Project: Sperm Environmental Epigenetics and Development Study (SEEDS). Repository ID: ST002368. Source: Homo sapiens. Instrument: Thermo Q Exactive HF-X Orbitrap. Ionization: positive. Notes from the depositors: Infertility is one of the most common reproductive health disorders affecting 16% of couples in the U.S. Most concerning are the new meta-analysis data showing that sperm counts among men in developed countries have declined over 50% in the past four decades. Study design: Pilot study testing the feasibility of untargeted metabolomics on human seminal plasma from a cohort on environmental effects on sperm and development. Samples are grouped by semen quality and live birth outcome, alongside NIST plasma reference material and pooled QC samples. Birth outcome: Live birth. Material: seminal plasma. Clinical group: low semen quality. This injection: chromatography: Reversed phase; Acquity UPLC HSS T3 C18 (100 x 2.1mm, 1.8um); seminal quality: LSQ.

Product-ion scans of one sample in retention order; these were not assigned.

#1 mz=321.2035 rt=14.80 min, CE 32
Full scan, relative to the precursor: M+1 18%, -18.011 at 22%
m/z | 289.176 | 204.874 | 306.941 | 222.883 | 206.890 | 80.948 | 277.092 | 220.868 | 188.880 | 221.882
rel. int. | 100 | 72 | 61 | 56 | 54 | 45 | 38 | 37 | 33 | 32

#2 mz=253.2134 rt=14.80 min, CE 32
m/z | 197.118 | 98.984 | 141.055 | 175.007 | 84.961 | 163.008 | 179.109 | 95.087 | 109.103 | 235.207 | 217.196 | 144.997 | 123.045 | 221.012 | 57.071 | 81.071 | 160.992 | 80.948 | 197.154
rel. int. | 100 | 41 | 40 | 31 | 23 | 17 | 16 | 16 | 14 | 14 | 14 | 11 | 10 | 9 | 8 | 8 | 8 | 8 | 7

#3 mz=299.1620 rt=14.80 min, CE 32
m/z | 285.028 | 270.823 | 145.103 | 255.861 | 253.850 | 267.018 | 80.948 | 254.864 | 238.816
rel. int. | 100 | 62 | 45 | 42 | 37 | 36 | 33 | 29 | 23

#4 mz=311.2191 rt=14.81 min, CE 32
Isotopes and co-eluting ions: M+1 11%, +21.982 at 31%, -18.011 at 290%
m/z | 311.218 | 225.044 | 57.070 | 80.948 | 69.070 | 218.867 | 71.086 | 146.975 | 73.047 | 241.040 | 97.101 | 83.085 | 208.881 | 85.101 | 160.016 | 84.961 | 236.876
rel. int. | 100 | 4 | 4 | 3 | 3 | 3 | 3 | 2 | 2 | 2 | 2 | 2 | 1 | 1 | 1 | 1 | 1

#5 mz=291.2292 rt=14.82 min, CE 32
m/z | 291.226 | 218.867 | 249.185 | 220.885 | 262.827 | 259.117 | 276.946 | 202.875 | 208.885 | 176.082 | 190.874 | 263.829 | 219.873 | 72.937 | 102.948 | 84.937 | 84.960 | 67.936 | 51.940 | 206.870
rel. int. | 100 | 60 | 24 | 24 | 16 | 16 | 14 | 13 | 13 | 12 | 11 | 11 | 9 | 9 | 9 | 8 | 8 | 8 | 7 | 7

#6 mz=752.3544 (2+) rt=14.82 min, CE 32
m/z | 598.892 | 439.913 | 599.887 | 435.921 | 596.900 | 405.870 | 584.899 | 711.807 | 453.928 | 440.912 | 552.849 | 380.742 | 508.833 | 397.906 | 600.884 | 408.737 | 437.925 | 556.873 | 166.761 | 115.954 | 289.033
rel. int. | 100 | 66 | 35 | 18 | 18 | 15 | 14 | 14 | 13 | 12 | 12 | 11 | 10 | 10 | 10 | 9 | 8 | 8 | 7 | 7 | 7

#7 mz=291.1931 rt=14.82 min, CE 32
m/z | 218.868 | 220.884 | 249.188 | 219.872 | 259.113 | 208.884 | 262.825 | 276.945 | 84.938 | 263.825 | 176.078 | 51.940 | 190.873
rel. int. | 100 | 48 | 45 | 32 | 29 | 28 | 24 | 20 | 16 | 16 | 16 | 13 | 13

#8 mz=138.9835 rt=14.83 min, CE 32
m/z | 111.076 | 69.921 | 120.095 | 68.914 | 96.973 | 84.924 | 122.831 | 90.111 | 104.094 | 74.095 | 93.861 | 86.042 | 81.055 | 74.084
rel. int. | 100 | 99 | 94 | 94 | 93 | 89 | 89 | 85 | 85 | 83 | 78 | 75 | 75 | 68

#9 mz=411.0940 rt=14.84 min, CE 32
m/z | 411.093 | 379.244 | 80.948
rel. int. | 100 | 2 | 1

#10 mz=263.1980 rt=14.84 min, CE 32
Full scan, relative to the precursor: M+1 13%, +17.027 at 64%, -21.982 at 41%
m/z | 263.200 | 84.960 | 208.883 | 216.927 | 174.901 | 248.905 | 192.911 | 230.938 | 190.873 | 81.070 | 72.937 | 90.948 | 234.944 | 159.014 | 186.915 | 55.935 | 77.920
rel. int. | 100 | 20 | 20 | 14 | 13 | 12 | 10 | 9 | 8 | 7 | 5 | 5 | 5 | 4 | 4 | 4 | 3

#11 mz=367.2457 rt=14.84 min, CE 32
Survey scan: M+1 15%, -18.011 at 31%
m/z | 367.246 | 80.948 | 338.927 | 185.132 | 151.950 | 191.062
rel. int. | 100 | 11 | 5 | 5 | 4 | 4

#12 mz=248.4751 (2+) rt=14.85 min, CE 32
m/z | 220.906 | 202.896 | 99.080 | 188.969 | 202.983 | 216.017 | 159.065 | 170.959 | 220.994 | 80.948 | 184.885 | 174.901 | 227.452 | 189.021 | 185.997 | 192.910 | 206.978 | 156.892 | 152.948 | 90.986 | 58.960 | 139.074 | 84.960 | 90.947 | 146.973 | 227.953 | 72.938 | 217.011 | 128.965 | 188.023 | 234.917 | 163.039 | 132.959 | 96.195 | 181.047
rel. int. | 100 | 76 | 59 | 54 | 41 | 34 | 32 | 29 | 27 | 27 | 26 | 25 | 25 | 19 | 18 | 18 | 18 | 18 | 17 | 15 | 15 | 14 | 13 | 12 | 12 | 12 | 12 | 12 | 11 | 11 | 11 | 11 | 8 | 8 | 8

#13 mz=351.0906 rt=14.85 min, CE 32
m/z | 322.955 | 351.090 | 304.941 | 218.868 | 220.884 | 202.873 | 274.978 | 201.865 | 230.869 | 286.930 | 219.875 | 258.862 | 216.890 | 319.221 | 203.883 | 336.938 | 84.938 | 67.935 | 340.956 | 234.899 | 80.948 | 100.943 | 158.928
rel. int. | 100 | 80 | 75 | 69 | 65 | 59 | 17 | 14 | 13 | 12 | 12 | 12 | 11 | 11 | 10 | 9 | 8 | 8 | 8 | 8 | 7 | 5 | 5

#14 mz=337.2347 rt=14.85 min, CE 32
m/z | 337.234 | 218.868 | 220.885 | 202.872 | 290.967 | 308.968 | 258.862 | 308.903 | 208.882 | 322.914 | 190.874 | 219.873 | 242.906 | 201.864 | 234.900 | 272.952 | 67.935 | 230.866 | 203.878 | 221.881 | 84.960 | 51.940 | 309.893 | 84.937 | 247.878
rel. int. | 100 | 61 | 39 | 36 | 24 | 23 | 17 | 16 | 16 | 15 | 12 | 11 | 9 | 9 | 8 | 8 | 8 | 7 | 7 | 7 | 6 | 6 | 6 | 5 | 5

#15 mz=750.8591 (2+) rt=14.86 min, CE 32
m/z | 598.886 | 439.918 | 596.900 | 394.817 | 171.307
rel. int. | 100 | 73 | 55 | 30 | 24

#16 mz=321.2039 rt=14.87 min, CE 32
m/z | 222.883 | 306.945 | 289.175 | 206.887 | 204.872 | 84.938 | 80.948 | 277.095 | 207.051 | 84.960 | 163.007 | 203.877
rel. int. | 100 | 72 | 70 | 55 | 52 | 48 | 46 | 39 | 37 | 36 | 36 | 35

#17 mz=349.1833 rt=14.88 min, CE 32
m/z | 349.179 | 272.978 | 139.015 | 216.872 | 80.948 | 218.887 | 84.959 | 200.876 | 148.936 | 83.014
rel. int. | 100 | 9 | 4 | 3 | 3 | 2 | 2 | 2 | 2 | 2

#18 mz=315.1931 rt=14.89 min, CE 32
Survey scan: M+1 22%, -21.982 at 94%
m/z | 315.196 | 301.062 | 80.948 | 84.960 | 82.944 | 102.073 | 187.112 | 283.056 | 296.344 | 58.065 | 71.089
rel. int. | 100 | 15 | 5 | 4 | 4 | 3 | 3 | 3 | 3 | 3 | 2

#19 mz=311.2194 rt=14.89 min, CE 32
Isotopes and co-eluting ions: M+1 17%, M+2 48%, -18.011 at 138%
m/z | 311.218 | 225.044 | 57.070 | 80.948 | 95.086 | 296.917 | 71.086 | 218.868 | 107.086 | 279.234 | 241.033 | 69.070 | 107.052
rel. int. | 100 | 4 | 3 | 3 | 3 | 2 | 2 | 2 | 2 | 2 | 2 | 1 | 1

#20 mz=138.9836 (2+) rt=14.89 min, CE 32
m/z | 157.751 | 210.374 | 256.441 | 112.919 | 69.002 | 185.353 | 99.634 | 259.647 | 71.893 | 58.026 | 272.286 | 260.718 | 76.087 | 80.022 | 97.737 | 95.753 | 185.632 | 214.583 | 67.346 | 248.575 | 74.931 | 168.803 | 93.523 | 86.877 | 192.052 | 59.322 | 150.637 | 211.399 | 276.459 | 89.981 | 80.759 | 50.647 | 194.462 | 129.111 | 103.866 | 95.027
rel. int. | 100 | 95 | 92 | 92 | 88 | 87 | 87 | 86 | 83 | 82 | 82 | 81 | 80 | 79 | 79 | 78 | 76 | 75 | 75 | 74 | 74 | 73 | 73 | 73 | 72 | 72 | 72 | 72 | 71 | 71 | 70 | 70 | 69 | 68 | 67 | 67

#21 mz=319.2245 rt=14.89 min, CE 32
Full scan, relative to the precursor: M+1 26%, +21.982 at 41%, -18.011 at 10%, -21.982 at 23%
m/z | 319.227 | 220.884 | 218.868 | 202.874 | 304.940 | 201.865 | 219.873 | 203.880 | 67.935 | 234.903 | 84.938 | 301.219 | 51.940 | 102.949 | 221.888 | 216.891 | 80.948 | 99.081 | 217.861 | 230.869 | 91.055 | 242.906 | 200.859 | 144.997 | 236.887 | 263.088 | 232.888 | 213.064
rel. int. | 100 | 56 | 37 | 34 | 15 | 10 | 9 | 8 | 8 | 8 | 7 | 5 | 5 | 4 | 4 | 3 | 3 | 3 | 3 | 3 | 3 | 3 | 3 | 3 | 2 | 2 | 2 | 2

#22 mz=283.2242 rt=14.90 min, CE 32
m/z | 95.086 | 84.960 | 81.070 | 97.101 | 109.102 | 83.086 | 69.070 | 135.118 | 80.948 | 57.070 | 269.895 | 265.253 | 247.245 | 89.060 | 71.085 | 238.872 | 247.179 | 255.885 | 93.070 | 71.049 | 67.055 | 121.100 | 117.896
rel. int. | 100 | 84 | 69 | 68 | 59 | 57 | 53 | 49 | 46 | 45 | 41 | 37 | 36 | 33 | 32 | 29 | 29 | 29 | 29 | 27 | 27 | 27 | 27

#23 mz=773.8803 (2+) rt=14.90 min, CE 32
m/z | 598.891 | 439.916 | 757.860 | 599.891 | 916.824 | 584.909 | 917.849 | 758.864 | 596.887 | 612.900 | 405.876 | 453.926 | 743.880 | 435.928 | 771.861 | 437.924 | 759.862 | 291.804 | 600.897 | 594.895 | 440.919 | 918.832 | 755.893 | 303.804 | 309.814 | 397.902 | 377.880 | 1075.824 | 626.897 | 585.899 | 538.861 | 372.714 | 307.793 | 930.822 | 313.801 | 582.887
rel. int. | 100 | 45 | 36 | 28 | 26 | 23 | 19 | 18 | 17 | 16 | 12 | 11 | 10 | 10 | 10 | 10 | 9 | 9 | 9 | 9 | 9 | 8 | 7 | 7 | 7 | 7 | 6 | 6 | 6 | 6 | 6 | 6 | 5 | 5 | 5 | 5

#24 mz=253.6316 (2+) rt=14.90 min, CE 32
m/z | 197.118 | 148.532 | 157.537 | 141.054 | 175.006 | 98.985 | 84.960 | 253.632 | 163.007 | 179.108 | 244.627 | 129.525 | 57.070 | 184.074 | 221.012 | 235.134 | 99.081 | 85.101 | 123.117 | 81.070 | 144.996 | 112.991 | 109.101 | 71.086 | 95.086 | 80.948 | 164.545 | 198.120 | 151.108 | 137.057 | 110.461 | 238.948 | 123.044 | 239.945 | 194.964 | 63.192
rel. int. | 100 | 41 | 40 | 32 | 30 | 27 | 23 | 18 | 17 | 17 | 16 | 16 | 14 | 13 | 13 | 11 | 10 | 10 | 9 | 9 | 9 | 9 | 9 | 8 | 8 | 7 | 7 | 7 | 7 | 6 | 6 | 6 | 6 | 6 | 6 | 6

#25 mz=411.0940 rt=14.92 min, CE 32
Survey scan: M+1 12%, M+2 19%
m/z | 411.094 | 80.948 | 397.167 | 207.866
rel. int. | 100 | 5 | 3 | 2

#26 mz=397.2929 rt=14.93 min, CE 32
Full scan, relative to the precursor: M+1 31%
m/z | 397.294 | 80.948 | 91.055
rel. int. | 100 | 8 | 4

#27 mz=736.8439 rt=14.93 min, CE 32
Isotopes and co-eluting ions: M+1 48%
m/z | 439.918 | 513.560 | 90.039 | 315.099 | 220.753 | 80.948
rel. int. | 100 | 49 | 44 | 41 | 41 | 41

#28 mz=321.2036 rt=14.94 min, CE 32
m/z | 289.177 | 222.885 | 306.943 | 204.873 | 302.822 | 277.097 | 220.871 | 206.891 | 80.948
rel. int. | 100 | 83 | 76 | 71 | 55 | 54 | 51 | 50 | 34

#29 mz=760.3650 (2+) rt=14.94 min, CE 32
m/z | 598.891 | 599.893 | 439.916 | 757.866 | 405.876 | 435.922 | 453.928 | 920.843 | 600.897 | 584.905 | 596.902 | 440.917 | 291.805 | 397.905 | 612.894 | 921.836 | 303.804 | 538.871 | 423.885 | 437.918 | 377.881 | 556.883 | 380.741 | 307.799 | 597.912 | 308.809 | 276.949 | 512.851 | 536.858 | 309.815 | 331.804 | 325.814 | 313.803 | 406.874 | 454.928 | 297.817
rel. int. | 100 | 33 | 32 | 21 | 12 | 11 | 11 | 10 | 9 | 9 | 8 | 7 | 7 | 7 | 6 | 5 | 5 | 5 | 5 | 5 | 4 | 4 | 4 | 4 | 4 | 4 | 4 | 4 | 3 | 3 | 3 | 3 | 3 | 3 | 3 | 3

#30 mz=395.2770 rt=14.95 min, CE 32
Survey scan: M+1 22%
m/z | 395.277 | 395.036
rel. int. | 100 | 1

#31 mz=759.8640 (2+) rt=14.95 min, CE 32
m/z | 598.891 | 439.916 | 599.892 | 757.867 | 596.899 | 405.872 | 920.846 | 453.928 | 435.922 | 597.905 | 584.905 | 600.896 | 291.805 | 440.918 | 397.907 | 612.891 | 437.922 | 303.806 | 307.802 | 538.863 | 423.883 | 918.836 | 921.829 | 556.881 | 919.832 | 380.739 | 755.867 | 331.805 | 377.880 | 309.814 | 276.948 | 308.808 | 756.868 | 317.819 | 273.797 | 594.897
rel. int. | 100 | 30 | 30 | 21 | 17 | 11 | 11 | 10 | 10 | 8 | 8 | 7 | 7 | 6 | 6 | 6 | 6 | 5 | 5 | 5 | 5 | 4 | 4 | 4 | 4 | 4 | 4 | 4 | 4 | 4 | 4 | 3 | 3 | 3 | 3 | 3

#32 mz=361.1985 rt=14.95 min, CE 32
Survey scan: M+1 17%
m/z | 361.197 | 329.199 | 80.947 | 84.959
rel. int. | 100 | 1 | 1 | 1

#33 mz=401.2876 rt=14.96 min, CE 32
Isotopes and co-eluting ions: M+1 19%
m/z | 401.288 | 100.314 | 80.947 | 365.155
rel. int. | 100 | 1 | 1 | 1

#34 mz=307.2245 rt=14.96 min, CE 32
m/z | 307.221 | 220.880 | 202.874 | 278.851 | 80.948 | 222.884 | 204.875 | 218.871 | 84.960 | 260.842 | 221.879 | 149.025 | 206.885 | 270.095 | 109.099 | 238.774 | 203.873 | 162.093
rel. int. | 100 | 23 | 16 | 15 | 15 | 14 | 12 | 11 | 10 | 9 | 7 | 7 | 6 | 6 | 6 | 5 | 5 | 5

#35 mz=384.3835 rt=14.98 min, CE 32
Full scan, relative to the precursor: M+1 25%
m/z | 384.389 | 311.294 | 100.112 | 118.122 | 72.081 | 80.948 | 366.188 | 57.070 | 71.087 | 355.912
rel. int. | 100 | 54 | 54 | 9 | 6 | 5 | 5 | 3 | 2 | 2

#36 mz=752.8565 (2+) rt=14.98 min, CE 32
m/z | 598.893 | 439.915 | 599.886 | 596.901 | 453.926 | 405.870 | 440.917 | 397.904 | 711.812 | 757.853 | 435.927 | 302.796 | 437.913 | 380.734 | 597.899 | 512.842 | 313.795 | 552.858 | 584.886 | 333.617 | 162.887 | 149.711
rel. int. | 100 | 57 | 32 | 22 | 17 | 16 | 13 | 13 | 13 | 13 | 12 | 12 | 11 | 11 | 10 | 9 | 9 | 9 | 9 | 8 | 8 | 7

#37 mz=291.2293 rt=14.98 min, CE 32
m/z | 291.226 | 218.867 | 249.187 | 220.883 | 208.883 | 202.873 | 176.081 | 263.828 | 219.875 | 259.117 | 276.945 | 72.937 | 262.829 | 201.867 | 84.960 | 234.898 | 102.949 | 95.086 | 224.881 | 80.948 | 199.141
rel. int. | 100 | 32 | 22 | 20 | 11 | 11 | 11 | 10 | 8 | 8 | 8 | 7 | 7 | 6 | 6 | 6 | 6 | 6 | 5 | 4 | 4

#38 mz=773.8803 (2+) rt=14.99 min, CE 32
m/z | 598.891 | 439.917 | 757.866 | 916.841 | 599.892 | 584.905 | 596.898 | 612.891 | 917.831 | 405.874 | 594.894 | 758.861 | 771.870 | 453.930 | 440.916 | 743.888 | 291.805 | 597.888 | 755.863 | 397.906 | 626.893 | 585.909 | 435.924 | 582.904 | 437.916 | 331.800 | 303.805 | 915.867 | 759.854 | 753.862 | 325.818 | 786.850 | 380.744 | 302.804 | 313.802 | 744.876
rel. int. | 100 | 43 | 39 | 30 | 29 | 21 | 21 | 17 | 17 | 16 | 15 | 15 | 12 | 12 | 12 | 11 | 11 | 9 | 9 | 9 | 9 | 9 | 8 | 7 | 7 | 7 | 7 | 6 | 6 | 6 | 6 | 6 | 5 | 5 | 5 | 5

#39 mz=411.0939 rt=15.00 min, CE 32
m/z | 411.093 | 80.947 | 144.994 | 122.088 | 142.999
rel. int. | 100 | 3 | 3 | 3 | 2

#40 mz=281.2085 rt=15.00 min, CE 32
m/z | 80.948 | 208.883 | 165.091 | 226.890 | 107.085 | 180.887 | 238.891 | 95.086 | 81.070 | 109.102 | 57.070 | 71.086 | 219.003 | 84.959
rel. int. | 100 | 97 | 93 | 75 | 74 | 72 | 72 | 65 | 56 | 45 | 43 | 38 | 36 | 34
